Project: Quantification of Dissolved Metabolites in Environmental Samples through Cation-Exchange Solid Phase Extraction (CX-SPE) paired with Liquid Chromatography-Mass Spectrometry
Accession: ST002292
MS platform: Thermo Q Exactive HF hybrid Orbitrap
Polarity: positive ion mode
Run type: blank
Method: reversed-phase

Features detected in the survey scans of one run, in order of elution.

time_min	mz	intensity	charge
14.02	181.015	1.3e5	-
14.02	670.469	6.3e4	1
14.03	509.505	5.8e4	-
14.07	193.974	6.3e4	-
14.07	222.541	5.5e4	-
14.08	111.522	6.5e4	-
14.11	188.564	1.8e5	-
14.11	156.991	1.5e5	-
14.11	484.473	1.2e5	-
14.12	776.233	1.3e5	1
14.13	485.477	5.1e4	-
14.14	537.536	5.8e4	-
14.15	564.431	9.2e4	1
14.17	91.030	1.4e5	-
14.17	111.522	5.8e4	-
14.18	222.542	5.4e4	-
14.19	181.015	1.4e5	-
14.23	102.092	1.5e5	-
14.24	188.564	1.8e5	-
14.25	111.522	5.2e4	-
14.25	519.140	7.6e4	-
14.26	181.015	1.5e5	-
14.28	94.546	9.6e4	-
14.31	411.363	6.6e4	-
14.32	181.015	1.4e5	-
14.33	94.547	6.1e4	-
14.35	276.913	8.7e4	-
14.37	188.564	1.7e5	-
14.37	698.500	7.4e4	1
14.37	205.017	1.7e5	-
14.37	111.522	6.5e4	-
14.41	559.518	2.0e5	1
14.41	582.594	1.6e5	1
14.41	102.092	1.4e5	-
14.44	211.985	5.3e4	-
14.45	111.522	8.1e4	-
14.47	91.030	1.4e5	-
14.48	102.092	1.6e5	-
14.52	91.030	1.3e5	-
14.52	850.253	1.1e5	1
